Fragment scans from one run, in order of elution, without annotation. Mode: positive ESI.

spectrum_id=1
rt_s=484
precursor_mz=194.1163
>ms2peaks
194.1150: 100.0
135.0436: 33.0
177.0177: 15.8
177.1057: 9.6
107.0483: 8.6
136.0452: 8.6
149.0210: 7.9
168.9440: 7.6
151.9367: 7.3
135.9621: 6.3

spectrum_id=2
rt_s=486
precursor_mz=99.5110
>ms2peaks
97.0079: 100.0
88.0027: 97.4
77.9975: 63.7
87.0044: 63.7
96.0062: 45.1
98.0001: 36.3
97.0299: 31.9
79.0063: 24.8
90.9428: 23.0
91.0044: 22.1

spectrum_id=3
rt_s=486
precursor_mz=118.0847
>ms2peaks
118.0844: 100.0
82.0149: 7.8
76.9288: 7.0
93.0399: 5.9

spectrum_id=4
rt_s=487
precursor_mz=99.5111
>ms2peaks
97.0077: 100.0
88.0033: 43.3
79.9947: 26.0
96.0076: 22.0
77.9989: 19.3
97.9971: 19.3

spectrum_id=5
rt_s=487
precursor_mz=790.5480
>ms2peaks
184.0723: 100.0
605.5492: 89.0
790.5492: 72.9
649.5192: 71.3
606.5540: 33.6
603.5402: 31.3
788.6032: 24.2
788.5015: 20.5
604.5442: 17.4
650.5234: 17.4

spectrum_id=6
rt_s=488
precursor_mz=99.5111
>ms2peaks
87.0030: 100.0
96.0071: 70.7
97.0061: 62.1

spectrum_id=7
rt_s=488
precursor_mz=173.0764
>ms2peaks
173.0750: 100.0
131.9271: 29.7
149.9385: 24.0
149.9558: 14.4
159.0139: 14.0
137.9629: 12.2
152.0153: 11.8
151.0187: 11.4
115.9562: 10.0
116.9208: 10.0

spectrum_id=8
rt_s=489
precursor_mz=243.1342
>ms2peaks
243.1320: 100.0
236.8069: 9.9
162.9011: 8.8
142.1485: 7.9
224.0929: 7.4
206.9691: 7.0
112.0462: 6.7
154.0580: 6.7
203.0350: 6.3
118.9197: 6.1

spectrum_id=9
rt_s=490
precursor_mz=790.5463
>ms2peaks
184.0730: 100.0
790.5456: 99.2
649.5186: 91.2
605.5493: 80.1
650.5171: 51.1
606.5574: 36.4
603.5362: 35.8
788.6254: 22.2
604.5447: 20.5
788.5461: 19.0

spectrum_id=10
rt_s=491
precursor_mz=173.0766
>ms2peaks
173.0768: 100.0
149.9616: 16.6
149.9396: 11.3
153.0018: 10.4
133.9266: 7.7
146.0652: 7.4
130.0819: 5.6
91.9020: 4.5

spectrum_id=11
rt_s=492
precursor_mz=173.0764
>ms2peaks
173.0774: 100.0
131.9298: 23.3
153.0672: 21.9
149.9412: 20.8
163.9894: 12.5
169.9420: 10.4
154.9738: 10.0
84.9579: 9.3
95.0834: 9.3
151.9398: 9.3

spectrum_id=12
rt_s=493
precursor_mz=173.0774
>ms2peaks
173.0772: 100.0
131.9268: 14.7
132.9553: 12.5
133.9268: 9.2
140.0299: 9.2
138.9711: 8.8
106.0250: 7.5
148.9741: 7.0
148.9372: 6.8
167.9628: 6.6

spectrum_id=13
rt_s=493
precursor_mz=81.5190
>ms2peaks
79.0173: 100.0
79.0027: 26.2

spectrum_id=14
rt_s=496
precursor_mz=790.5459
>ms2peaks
649.5197: 100.0
605.5457: 86.1
790.5508: 85.5
184.0718: 69.5
606.5569: 41.0
603.5430: 28.2
650.5236: 24.6
788.6229: 15.3
786.5920: 13.2
265.2499: 11.2

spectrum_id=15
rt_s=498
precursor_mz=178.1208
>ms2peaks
178.1198: 100.0
135.9251: 20.6
119.0477: 13.8
159.0086: 10.5
95.0675: 8.9
140.9967: 8.9
155.9695: 8.9
159.9737: 7.7
176.0013: 7.4
171.9391: 7.1

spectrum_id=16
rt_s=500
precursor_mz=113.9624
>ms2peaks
113.9632: 100.0
89.9984: 13.1
90.9963: 12.4
103.9480: 9.8
90.9424: 6.9
86.9471: 6.2
103.1139: 5.2

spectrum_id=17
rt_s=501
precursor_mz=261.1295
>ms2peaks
261.1303: 100.0
202.0058: 15.3
231.0302: 9.9
194.9836: 9.5
130.8781: 9.2
98.9754: 8.8
188.0320: 8.4
229.9263: 8.0
242.9088: 8.0
184.8757: 7.3

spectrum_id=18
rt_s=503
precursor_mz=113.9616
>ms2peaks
113.9611: 100.0
90.0045: 35.6
98.9711: 18.0
102.0081: 13.4
89.0020: 10.0
99.0193: 9.6
100.8591: 6.1
90.9481: 5.0

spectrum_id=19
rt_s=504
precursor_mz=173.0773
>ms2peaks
173.0782: 100.0
131.9288: 23.4
148.1459: 19.0
149.9398: 13.1
166.9915: 11.7
167.9443: 9.5
138.0354: 8.0
130.0606: 7.5
150.9504: 7.3
129.0086: 6.8

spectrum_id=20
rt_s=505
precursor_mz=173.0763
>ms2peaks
173.0762: 100.0
150.0132: 21.0
158.9758: 19.6
167.9975: 16.8
111.9479: 16.4
90.9029: 15.9
149.9550: 15.9
149.9349: 15.0
125.9616: 14.0
114.0536: 12.2

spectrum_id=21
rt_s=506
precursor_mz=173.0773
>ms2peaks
173.0774: 100.0
131.9275: 24.8
125.9585: 17.3
149.9496: 13.0
140.0669: 10.8
159.0104: 9.3
153.9548: 8.7
156.9675: 8.7
131.9774: 8.4
157.9708: 8.1

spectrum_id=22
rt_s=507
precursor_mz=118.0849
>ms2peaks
118.0843: 100.0
76.9318: 4.7
94.9403: 3.2

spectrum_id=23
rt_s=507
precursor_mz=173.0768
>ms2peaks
173.0753: 100.0
131.9294: 42.0
149.9351: 17.4
109.9587: 10.4
129.0474: 10.4
155.9930: 10.1
144.0528: 8.7
132.0025: 8.3
90.8995: 8.0
120.9562: 8.0

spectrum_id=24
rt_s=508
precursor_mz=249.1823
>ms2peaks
249.1813: 100.0
193.1200: 25.1
173.0969: 11.3
97.9898: 10.4
97.0635: 9.8
124.0847: 9.8
117.0882: 9.2
177.8924: 9.2
137.0573: 7.3
211.0015: 6.7

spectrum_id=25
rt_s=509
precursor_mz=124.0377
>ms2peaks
124.0381: 100.0
113.9616: 6.2
115.9620: 4.9
114.0153: 2.4
81.9355: 1.2
117.9310: 1.2

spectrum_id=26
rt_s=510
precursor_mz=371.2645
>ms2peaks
371.2639: 100.0
162.9420: 21.8
360.0013: 19.5
149.0850: 16.8
353.7150: 16.8
354.2557: 16.8
244.1402: 16.4
264.2675: 15.5
166.9588: 15.0
363.2551: 14.6

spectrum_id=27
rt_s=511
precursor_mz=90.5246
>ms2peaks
87.0025: 100.0
88.0023: 40.3
78.9968: 38.6
79.0167: 7.7

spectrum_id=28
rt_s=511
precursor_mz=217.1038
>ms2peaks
217.1024: 100.0
133.9281: 18.2
152.9397: 12.8
135.9223: 8.7
174.9555: 8.1
192.9832: 7.7
155.0361: 6.1
208.1107: 6.1
157.8906: 5.3
158.0070: 4.9

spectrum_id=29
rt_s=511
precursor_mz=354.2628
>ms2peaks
354.2598: 100.0
312.2482: 58.0
200.1200: 46.7
182.1169: 44.8
184.0731: 26.2
343.2910: 25.7
264.2619: 19.6
343.7873: 19.6
226.9290: 18.2
140.1008: 16.8

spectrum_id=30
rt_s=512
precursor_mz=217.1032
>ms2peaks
217.1017: 100.0
133.9317: 12.9
177.0126: 9.8
116.9997: 9.6
145.9895: 8.7
182.1092: 7.9
142.9539: 7.0
198.8957: 6.5
198.9205: 6.3
113.0566: 5.9

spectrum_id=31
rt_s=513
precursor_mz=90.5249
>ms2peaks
87.0020: 100.0
77.9960: 29.6
88.0037: 23.5
79.0144: 15.8
78.9950: 15.0
74.9390: 6.9

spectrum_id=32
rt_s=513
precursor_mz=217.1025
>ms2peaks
217.1029: 100.0
133.9294: 28.8
140.0021: 13.4
159.0089: 11.4
98.9615: 8.5
136.0740: 8.5
158.9814: 8.5
116.9829: 8.3
151.9150: 8.3
194.9632: 7.1

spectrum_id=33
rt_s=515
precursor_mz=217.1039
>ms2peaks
217.1024: 100.0
176.9502: 19.7
133.9240: 10.8
151.9409: 9.6
174.9489: 9.4
139.9687: 8.7
193.0259: 7.8
175.8476: 7.6
136.9284: 7.3
84.0868: 6.4

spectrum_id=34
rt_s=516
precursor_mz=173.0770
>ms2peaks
173.0763: 100.0
149.9411: 31.4
153.9548: 18.0
154.9635: 11.4
151.9448: 11.0
150.0138: 10.6
158.9035: 10.6
133.9313: 10.2
131.9314: 9.8
132.9499: 9.8

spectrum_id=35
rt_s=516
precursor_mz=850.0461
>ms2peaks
808.0013: 100.0
809.0145: 23.4
675.9794: 10.7
343.9403: 9.3
635.9867: 9.3
808.7404: 8.3
662.0795: 7.9
677.9583: 7.7
846.4470: 7.7
212.1264: 7.3

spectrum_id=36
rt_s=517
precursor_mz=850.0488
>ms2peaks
807.9986: 100.0
850.0471: 29.2
675.9727: 23.6
808.9965: 14.8
847.5164: 7.1
164.9523: 6.4
543.9603: 6.2
777.3859: 6.2
563.9555: 6.1
605.3648: 5.7

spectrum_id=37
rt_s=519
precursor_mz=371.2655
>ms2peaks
371.2652: 100.0
362.2607: 27.4
162.9442: 15.3
280.2618: 13.1
184.0686: 12.0
232.8726: 11.7
323.0467: 10.9
160.9989: 10.2
198.9801: 10.2
288.8418: 9.9

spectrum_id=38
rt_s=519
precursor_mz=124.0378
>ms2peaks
124.0382: 100.0
113.9613: 3.9
80.0469: 3.2
106.0241: 2.0
78.0321: 1.9
122.0208: 1.7
99.9418: 1.6
115.9627: 1.1

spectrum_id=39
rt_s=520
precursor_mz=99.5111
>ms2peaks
88.0021: 100.0
89.0019: 67.8
87.0031: 65.6
97.0095: 54.4
79.0002: 48.9
97.0318: 46.7
92.0021: 38.9
96.0070: 36.7
77.9975: 35.5
79.9893: 35.5

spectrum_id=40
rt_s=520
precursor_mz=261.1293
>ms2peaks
261.1303: 100.0
214.8844: 11.9
114.0876: 11.1
167.1432: 10.2
82.0243: 9.7
159.0055: 9.3
160.9205: 9.3
238.9048: 8.9
242.9386: 8.9
110.9572: 8.0

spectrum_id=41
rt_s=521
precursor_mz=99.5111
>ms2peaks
87.0031: 100.0
97.0083: 93.1
96.0095: 57.9
79.0018: 56.9
88.0236: 41.2
89.0016: 34.3
88.0042: 32.3
77.9965: 29.4
80.9703: 26.5

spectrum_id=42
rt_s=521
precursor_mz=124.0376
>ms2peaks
124.0375: 100.0
113.9623: 2.2
78.0318: 2.0
100.0294: 1.7
115.9624: 1.7
80.0466: 1.3
116.9713: 1.2
96.0414: 0.6
105.0295: 0.6

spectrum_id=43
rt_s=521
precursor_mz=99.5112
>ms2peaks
88.0025: 100.0
97.0072: 92.3
87.0019: 88.2
89.0013: 49.1
78.9986: 37.3
90.9843: 18.9
96.0089: 17.7
82.0625: 17.2
90.0080: 14.8
95.0112: 10.1

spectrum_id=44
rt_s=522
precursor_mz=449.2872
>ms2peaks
449.2855: 100.0
181.1229: 6.3
184.9511: 5.8
311.2405: 5.6
402.6906: 5.6
269.0207: 5.4
403.0272: 5.3
219.1349: 4.9
272.2556: 4.9
299.0230: 4.9

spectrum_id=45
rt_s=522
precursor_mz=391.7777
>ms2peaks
371.2635: 100.0
371.7653: 46.9
380.2669: 41.8
162.9439: 21.9
264.2672: 20.8
372.2654: 13.5
362.2535: 11.0
292.0368: 10.1
333.1642: 9.6
107.0507: 9.3

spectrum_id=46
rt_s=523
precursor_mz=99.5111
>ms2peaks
87.0028: 100.0
97.0075: 94.3
88.0030: 80.7
77.9998: 52.3
88.0230: 45.5
78.9982: 39.8
98.0052: 33.0
74.9189: 23.9

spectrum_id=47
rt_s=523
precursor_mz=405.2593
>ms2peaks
405.2608: 100.0
352.3355: 16.7
179.9649: 14.2
357.9055: 13.4
368.7836: 13.4
103.0440: 12.5
403.3539: 12.5
319.9979: 11.7
211.1413: 10.9
356.0508: 10.9

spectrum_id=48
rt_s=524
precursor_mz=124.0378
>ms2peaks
124.0379: 100.0
113.9622: 2.4
80.0472: 2.1
115.9693: 1.6
100.9364: 1.3
94.8983: 1.2
78.0316: 1.2
96.0399: 1.0
109.9397: 1.0
92.9617: 0.8

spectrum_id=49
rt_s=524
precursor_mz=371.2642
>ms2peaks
371.2661: 100.0
362.2567: 26.3
194.1986: 20.6
258.0398: 19.7
308.1812: 19.7
198.9711: 18.4
180.9653: 17.1
369.2417: 17.1
287.0935: 14.9
292.8451: 14.5

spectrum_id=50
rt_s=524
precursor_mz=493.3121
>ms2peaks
493.3121: 100.0
301.0300: 22.3
372.7739: 15.2
490.8741: 13.7
263.1685: 13.3
440.2144: 13.3
184.0611: 12.5
311.1940: 12.5
444.9483: 12.1
448.9219: 12.1

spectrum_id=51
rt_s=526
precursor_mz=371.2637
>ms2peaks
371.2582: 100.0
362.2545: 30.8
136.9307: 13.9
162.9510: 13.9
201.9254: 10.9
369.2997: 10.9
193.0126: 10.6
305.0654: 10.3
233.8793: 9.9
365.2247: 8.9

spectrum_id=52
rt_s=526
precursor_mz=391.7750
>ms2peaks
371.2626: 100.0
372.2693: 37.2
258.0410: 30.9
362.2577: 25.0
371.7659: 25.0
264.2681: 23.3
380.2693: 23.3
198.9684: 17.4
380.7704: 17.4
190.0418: 14.6

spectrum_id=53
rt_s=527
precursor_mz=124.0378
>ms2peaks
124.0376: 100.0
113.9611: 2.1
78.0323: 2.0
80.0470: 1.3
116.9672: 1.2
101.0062: 1.1
84.9588: 1.1
100.9409: 0.9
104.9069: 0.9
99.9449: 0.9

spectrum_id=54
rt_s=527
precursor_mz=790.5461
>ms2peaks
184.0721: 100.0
649.5174: 88.3
790.5426: 63.5
605.5518: 60.1
788.6097: 39.0
650.5255: 31.3
606.5530: 25.7
185.0760: 20.9
603.5289: 12.8
651.5116: 10.3

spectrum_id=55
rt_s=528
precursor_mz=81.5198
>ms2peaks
79.0166: 100.0
76.5145: 22.6
79.3203: 7.4
79.6693: 5.1
79.2288: 4.4

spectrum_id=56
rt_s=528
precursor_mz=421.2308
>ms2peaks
421.2362: 100.0
371.2692: 28.7
321.1417: 26.5
419.1842: 20.2
222.0569: 16.8
162.9464: 15.5
362.2582: 13.5
372.2667: 12.7
146.9787: 12.4
381.7615: 11.6

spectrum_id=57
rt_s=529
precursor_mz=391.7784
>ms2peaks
371.2675: 100.0
371.7700: 50.8
380.2776: 29.2
180.9552: 27.1
362.2556: 24.2
193.0397: 18.8
162.9512: 18.3
253.1458: 16.7
147.9091: 16.2
372.9973: 15.4

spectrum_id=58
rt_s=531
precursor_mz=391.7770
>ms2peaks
371.2605: 100.0
162.9458: 36.9
371.7665: 27.1
362.7683: 22.7
380.7741: 16.9
353.0020: 13.2
371.7256: 11.9
97.0866: 11.5
352.6837: 11.5
80.9449: 11.2

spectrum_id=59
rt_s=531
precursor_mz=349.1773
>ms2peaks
349.1765: 100.0
154.0517: 10.8
184.0785: 9.9
219.0232: 9.4
127.0195: 9.2
91.0543: 8.4
292.2269: 8.2
157.9885: 8.0
294.9994: 7.5
231.2328: 7.0

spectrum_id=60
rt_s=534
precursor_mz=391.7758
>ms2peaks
371.2624: 100.0
371.7609: 67.9
380.2683: 52.1
380.7752: 31.1
362.2591: 18.7
184.0702: 12.7
198.9687: 11.4
170.9897: 11.1
162.9454: 10.5
264.2657: 10.5

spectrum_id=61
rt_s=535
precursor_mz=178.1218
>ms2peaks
178.1204: 100.0
135.9219: 24.2
119.0446: 17.9
116.9843: 11.8
159.0032: 11.0
143.0103: 8.3
158.9799: 8.0
115.9763: 7.2
140.9992: 7.2
120.0493: 6.9

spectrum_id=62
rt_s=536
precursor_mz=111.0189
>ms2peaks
97.0079: 100.0
87.0030: 84.3
78.9984: 59.0
99.0112: 37.9
100.0085: 34.0
109.0167: 32.6
96.0052: 32.0
88.0040: 28.1
77.9973: 22.2
79.0190: 19.9

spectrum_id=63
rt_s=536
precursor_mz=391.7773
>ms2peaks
371.2658: 100.0
371.7649: 48.9
380.2769: 26.9
362.2556: 26.2
264.2632: 15.2
180.9583: 13.2
253.1486: 10.8
198.9643: 9.9
149.0203: 8.7
381.2818: 8.3

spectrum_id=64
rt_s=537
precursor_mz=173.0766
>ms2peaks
173.0763: 100.0
131.9281: 24.7
149.9400: 12.7
167.9816: 10.6
155.0392: 9.4
128.9858: 7.5
169.9855: 7.3
130.9298: 6.4
137.9584: 6.1
159.9560: 6.1

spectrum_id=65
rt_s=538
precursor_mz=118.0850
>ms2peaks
118.0839: 100.0
75.0573: 4.7
94.9419: 4.3
100.0388: 2.4
95.0105: 1.6

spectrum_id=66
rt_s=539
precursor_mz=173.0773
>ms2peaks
173.0758: 100.0
151.9501: 11.4
149.9621: 10.9
149.9402: 10.6
125.9618: 10.1
154.9715: 9.9
155.1072: 6.0
152.9842: 5.8
131.9147: 5.3
155.9785: 4.8

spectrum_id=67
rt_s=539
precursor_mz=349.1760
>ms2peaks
349.1786: 100.0
184.0679: 11.4
125.0950: 6.5
124.9978: 5.9
92.9483: 5.3
286.8900: 5.3
311.2674: 5.3
132.9863: 5.1
140.9977: 4.9
300.9217: 4.9

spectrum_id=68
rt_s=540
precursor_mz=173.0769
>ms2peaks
173.0773: 100.0
131.9306: 24.9
155.9736: 19.2
158.9410: 11.5
131.9554: 9.6
130.1002: 7.7
160.9914: 6.7
151.9297: 6.2
150.0148: 4.8
154.9644: 4.8

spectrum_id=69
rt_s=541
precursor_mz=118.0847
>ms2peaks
118.0845: 100.0
76.9268: 12.9
94.9457: 5.4

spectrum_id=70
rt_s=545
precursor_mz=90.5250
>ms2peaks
87.0008: 100.0
88.0018: 38.8
77.9977: 34.8
79.0158: 20.9
78.9949: 19.7
88.0757: 8.2
88.0445: 7.9
88.1190: 3.3

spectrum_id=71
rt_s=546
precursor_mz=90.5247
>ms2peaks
88.0032: 100.0
79.0168: 62.7
87.0022: 56.5
88.0235: 35.0
77.9972: 33.8
78.9963: 23.1
83.9970: 11.2
82.0095: 10.0

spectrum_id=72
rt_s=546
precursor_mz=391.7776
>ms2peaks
371.2637: 100.0
371.7690: 46.1
380.2715: 34.8
362.2558: 32.4
373.2464: 17.7
362.7655: 13.6
362.1924: 12.6
390.2638: 11.6
162.9439: 11.3
383.7238: 11.3

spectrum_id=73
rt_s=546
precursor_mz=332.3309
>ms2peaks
332.3343: 100.0
241.2706: 16.1
229.2700: 13.1
256.1574: 11.2
238.0994: 9.6
330.1875: 9.6
159.0089: 9.2
240.2546: 9.2
215.0978: 8.8
309.8427: 8.8

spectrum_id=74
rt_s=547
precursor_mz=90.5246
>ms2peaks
87.0017: 100.0
88.0017: 88.8
79.0138: 61.5
79.0001: 47.6
88.0216: 37.1
82.9947: 25.9

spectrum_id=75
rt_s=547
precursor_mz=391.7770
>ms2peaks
371.2666: 100.0
371.7639: 35.7
362.2608: 22.9
372.2592: 17.5
264.2668: 17.0
382.7688: 13.5
362.7593: 11.8
380.2717: 11.1
368.9224: 9.1
252.8627: 8.9

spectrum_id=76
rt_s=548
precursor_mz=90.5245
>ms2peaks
87.0026: 100.0
79.0172: 91.8
88.0037: 91.2
77.9982: 67.3
78.9989: 66.7
88.0240: 26.4
84.9937: 18.2
82.9949: 15.7

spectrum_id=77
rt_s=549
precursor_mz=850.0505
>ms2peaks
808.0001: 100.0
809.0049: 26.6
850.0406: 22.9
675.9775: 11.2
359.9405: 10.1
517.2507: 6.0
119.0895: 5.7
133.0670: 5.5
220.9817: 5.4
704.3908: 5.3

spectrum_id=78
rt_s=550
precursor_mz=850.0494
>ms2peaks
808.0013: 100.0
850.0497: 29.5
809.0053: 14.9
846.4841: 10.5
655.9838: 10.3
675.9828: 9.3
184.0728: 7.9
846.6608: 6.5
847.4279: 6.5
543.9476: 6.1

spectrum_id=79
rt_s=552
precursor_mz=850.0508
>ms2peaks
807.9995: 100.0
850.0473: 37.6
809.0038: 24.7
696.0353: 8.6
319.9306: 8.0
675.9856: 8.0
810.0107: 7.8
120.0888: 6.3
175.9844: 6.1
397.7508: 5.7

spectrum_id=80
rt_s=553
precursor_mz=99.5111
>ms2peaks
88.0044: 100.0
87.0022: 65.6
97.0065: 65.1
96.0065: 26.6
78.9955: 17.7
79.9968: 17.7
87.9823: 16.7
89.9979: 15.1
97.0274: 14.6

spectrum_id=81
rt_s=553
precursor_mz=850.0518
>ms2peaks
807.9977: 100.0
850.0465: 36.9
809.0001: 22.0
320.9131: 9.8
810.0052: 9.8
245.9398: 8.9
675.9694: 8.3
846.4739: 7.3
226.9965: 6.2
764.4695: 6.2

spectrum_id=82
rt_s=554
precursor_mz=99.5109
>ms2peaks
97.0076: 100.0
88.0026: 46.0
87.0023: 42.7
77.9961: 36.7
79.9967: 16.0

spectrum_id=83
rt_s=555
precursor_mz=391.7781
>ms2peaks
371.2612: 100.0
371.7698: 76.1
180.9479: 31.9
380.2649: 28.3
362.7484: 24.8
184.0715: 23.0
380.7674: 22.1
328.1360: 19.9
362.2640: 19.0
372.2717: 18.6

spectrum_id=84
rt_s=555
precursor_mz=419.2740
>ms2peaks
419.2773: 100.0
371.2667: 18.1
390.2629: 12.9
389.2547: 12.3
362.2558: 11.5
184.0690: 9.1
371.7671: 8.4
379.2601: 7.8
331.2177: 7.6
231.0108: 7.1

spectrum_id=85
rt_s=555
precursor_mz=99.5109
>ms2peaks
97.0089: 100.0
88.0039: 48.5
89.0032: 30.5
96.0087: 23.5
87.0044: 22.0
79.0203: 18.0
88.0932: 17.5
97.0269: 16.5
77.9979: 13.5
78.9973: 11.5

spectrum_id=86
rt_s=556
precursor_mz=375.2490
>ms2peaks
375.2471: 100.0
330.9570: 15.6
258.9629: 13.7
339.1709: 12.1
210.0268: 11.7
137.0623: 11.4
286.8918: 10.4
300.0164: 10.4
356.9436: 9.8
162.9062: 9.4

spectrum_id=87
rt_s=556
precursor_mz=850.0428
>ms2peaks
807.9949: 100.0
850.0472: 26.6
808.9919: 15.6
242.0244: 11.4
510.0822: 10.2
284.9800: 9.9
571.4133: 9.9
675.9689: 9.7
786.5139: 9.7
803.5026: 8.9

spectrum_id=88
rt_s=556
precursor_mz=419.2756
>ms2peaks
419.2753: 100.0
371.2637: 23.6
184.0697: 19.3
371.7643: 16.9
362.2605: 13.9
389.2622: 6.6
76.9721: 5.4
264.2609: 5.2
354.0079: 5.2
343.2017: 5.1

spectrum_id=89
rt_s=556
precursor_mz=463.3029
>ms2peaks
463.3029: 100.0
441.2709: 14.0
421.2386: 10.4
422.9163: 9.9
241.7318: 8.0
315.6869: 7.7
136.9298: 7.5
434.7128: 7.5
337.1248: 7.2
186.8446: 7.0

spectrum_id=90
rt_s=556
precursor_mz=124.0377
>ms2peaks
124.0380: 100.0
113.9602: 4.3
122.0226: 2.1
95.0092: 1.1
91.0297: 0.9
100.0306: 0.9
106.0253: 0.8
115.9664: 0.8

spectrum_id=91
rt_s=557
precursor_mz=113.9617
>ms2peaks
113.9611: 100.0
101.0110: 45.3
99.0043: 24.8
102.9562: 19.7
98.0686: 16.1
90.9422: 11.7
89.9619: 10.2

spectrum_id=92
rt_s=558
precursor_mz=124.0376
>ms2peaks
124.0375: 100.0
113.9626: 3.3
122.0243: 2.7
102.9569: 1.3
91.0262: 1.2
80.0306: 0.9
80.0499: 0.8
115.9645: 0.8
106.0233: 0.8
100.9414: 0.7

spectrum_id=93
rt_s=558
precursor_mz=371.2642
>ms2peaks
371.2660: 100.0
362.2567: 28.0
240.0257: 25.9
86.0943: 21.8
324.7459: 17.3
77.0396: 14.8
260.1210: 14.8
198.9648: 13.2
308.8620: 12.8
95.0508: 12.3

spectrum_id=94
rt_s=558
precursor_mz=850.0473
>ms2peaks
808.0081: 100.0
850.0380: 42.2
808.9919: 21.4
809.0250: 15.4
521.2504: 13.8
431.9484: 11.6
675.9976: 11.4
725.8332: 11.4
802.4734: 10.5
451.9545: 10.3

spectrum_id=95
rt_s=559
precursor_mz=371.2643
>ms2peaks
371.2635: 100.0
362.2583: 32.8
180.9541: 25.0
281.0611: 19.1
369.2713: 15.2
133.0912: 14.8
312.2311: 14.5
362.7582: 14.5
196.8888: 12.5
252.1336: 12.5

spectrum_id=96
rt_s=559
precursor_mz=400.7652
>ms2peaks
389.2516: 100.0
184.0706: 61.8
390.7589: 52.3
371.2659: 29.8
379.2474: 29.5
380.2507: 27.7
370.2380: 24.2
390.2553: 24.2
389.7641: 19.7
320.1882: 18.2

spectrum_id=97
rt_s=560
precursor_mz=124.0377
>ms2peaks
124.0379: 100.0
80.0487: 1.8
116.9656: 1.7
99.9441: 1.3
96.0451: 1.0
115.9616: 1.0
117.9692: 1.0
113.9594: 0.8
100.9425: 0.7

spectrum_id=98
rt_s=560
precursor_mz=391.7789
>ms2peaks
371.2638: 100.0
371.7661: 94.2
380.2688: 28.3
362.2583: 22.8
258.0383: 14.9
136.9375: 14.0
266.2768: 14.0
373.0707: 11.9
292.0181: 11.2
264.2725: 10.9

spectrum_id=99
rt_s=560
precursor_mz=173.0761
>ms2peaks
173.0767: 100.0
149.9387: 25.6
115.0009: 19.7
131.9260: 16.1
153.9584: 14.2
90.9033: 12.6
163.9480: 12.6
110.9622: 12.2
132.9551: 12.2
130.0572: 11.8

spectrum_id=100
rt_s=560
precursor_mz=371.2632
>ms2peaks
371.2638: 100.0
362.2638: 32.1
184.0713: 23.0
180.9543: 19.3
264.2672: 17.7
265.2635: 17.3
198.9631: 15.2
290.7780: 12.8
169.0847: 11.1
163.0192: 10.7

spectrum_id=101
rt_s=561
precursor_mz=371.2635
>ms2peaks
371.2683: 100.0
264.2689: 31.9
289.9900: 14.3
180.9568: 12.9
354.1654: 10.8
285.9995: 10.2
205.0142: 9.9
94.0706: 9.4
244.1419: 9.4
318.0942: 9.1

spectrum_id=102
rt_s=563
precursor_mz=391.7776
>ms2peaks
371.2624: 100.0
371.7607: 22.6
362.2628: 19.7
162.9451: 12.8
381.2675: 12.8
389.6702: 10.3
252.8794: 9.8
380.2628: 8.6
209.0976: 8.4
273.1379: 8.4

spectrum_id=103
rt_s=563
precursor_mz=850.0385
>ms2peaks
807.9996: 100.0
850.0422: 48.9
809.0172: 23.2
184.0729: 20.6
675.9818: 15.8
212.9122: 9.9
217.1402: 9.9
801.5089: 9.5
205.0295: 8.9
245.9368: 8.3

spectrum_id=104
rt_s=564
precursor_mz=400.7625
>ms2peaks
184.0706: 100.0
389.2520: 72.2
380.7473: 69.7
371.2511: 59.1
389.7575: 53.5
390.7533: 53.5
379.2475: 48.5
380.2538: 41.4
390.2551: 36.9
398.2576: 36.9

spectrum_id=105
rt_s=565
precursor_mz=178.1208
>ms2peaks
178.1214: 100.0
119.0449: 11.7
159.9769: 9.4
133.0987: 8.4
158.9968: 8.1
84.9600: 7.4
153.9101: 6.4
97.9885: 5.6
141.9820: 5.6
153.9244: 5.6

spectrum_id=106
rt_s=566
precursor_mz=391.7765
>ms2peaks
371.2628: 100.0
371.7629: 54.7
362.2584: 49.0
380.2658: 31.3
389.2815: 28.8
372.2724: 27.6
184.0722: 23.9
162.9428: 21.8
313.1978: 21.8
380.7714: 21.8

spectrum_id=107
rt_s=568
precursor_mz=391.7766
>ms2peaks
371.2629: 100.0
371.7662: 65.4
380.7735: 38.7
362.7577: 34.3
362.2622: 28.1
162.9464: 25.0
380.2711: 23.6
136.9360: 19.5
261.1570: 15.1
180.9544: 14.7

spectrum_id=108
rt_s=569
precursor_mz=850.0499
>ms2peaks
808.0043: 100.0
850.0486: 36.7
808.9910: 13.1
675.9856: 9.2
847.4818: 7.6
695.9830: 7.2
809.9985: 6.9
829.2323: 5.4
801.4889: 5.1
575.5042: 5.0

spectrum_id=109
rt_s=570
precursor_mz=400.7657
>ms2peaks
389.2533: 100.0
184.0720: 50.7
390.7586: 44.7
379.7522: 39.8
380.2490: 39.4
379.2545: 38.7
370.7411: 31.7
381.2488: 31.3
371.7556: 31.0
371.2485: 29.2

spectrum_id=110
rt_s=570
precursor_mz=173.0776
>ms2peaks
173.0775: 100.0
133.9348: 16.2
105.9688: 14.2
142.9597: 13.8
131.9746: 11.9
154.9656: 10.7
128.0416: 10.3
137.0601: 10.3
151.9212: 9.1
155.0970: 9.1

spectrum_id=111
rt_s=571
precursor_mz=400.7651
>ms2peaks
184.0716: 100.0
390.2567: 54.2
294.1582: 50.0
185.0731: 41.3
381.2440: 39.9
388.2614: 38.5
379.2545: 35.8
371.2728: 33.5
389.2579: 30.3
379.7462: 25.7

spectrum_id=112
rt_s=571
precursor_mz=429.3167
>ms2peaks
429.3178: 100.0
398.2664: 13.1
408.7830: 10.8
233.0502: 7.9
258.7117: 7.9
362.7706: 7.7
326.8498: 6.6
376.0166: 6.6
174.9989: 6.4
366.2461: 6.4

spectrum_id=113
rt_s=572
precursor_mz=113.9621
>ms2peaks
113.9633: 100.0
94.9992: 41.1
99.0065: 40.2
100.9432: 35.5
90.9990: 31.8
90.9443: 29.0
89.9968: 20.6
102.9484: 16.8

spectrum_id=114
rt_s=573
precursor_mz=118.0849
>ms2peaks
118.0839: 100.0
104.9360: 4.3
94.9367: 2.4

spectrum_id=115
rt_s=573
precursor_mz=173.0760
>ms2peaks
173.0751: 100.0
131.9276: 15.0
123.1118: 13.7
130.9523: 8.6
149.9664: 7.3
122.0195: 6.7
154.9948: 6.7
131.9739: 6.1
118.9062: 4.8
155.9676: 3.8

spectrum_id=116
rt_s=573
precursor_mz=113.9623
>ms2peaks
113.9620: 100.0
111.0147: 87.3
90.0003: 80.9
93.0037: 68.1
110.0171: 55.3
90.9473: 38.3
100.9394: 23.4

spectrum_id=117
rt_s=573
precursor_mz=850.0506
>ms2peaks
808.0005: 100.0
850.0530: 38.8
809.0020: 18.3
184.0682: 13.7
675.9750: 9.0
369.9722: 8.8
86.0948: 8.6
244.9146: 7.4
276.9626: 7.4
673.8852: 7.4

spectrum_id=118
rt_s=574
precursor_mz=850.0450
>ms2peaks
808.0016: 100.0
850.0475: 64.8
809.0019: 23.7
675.9764: 13.5
576.5026: 10.0
229.9187: 9.8
635.9640: 9.4
563.9689: 8.9
280.9594: 8.7
809.2934: 8.3

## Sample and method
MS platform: maXis
Study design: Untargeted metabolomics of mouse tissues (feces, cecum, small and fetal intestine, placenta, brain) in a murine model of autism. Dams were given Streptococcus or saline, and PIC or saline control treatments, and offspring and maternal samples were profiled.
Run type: blank
Study: CalTech murine model autism study
Repository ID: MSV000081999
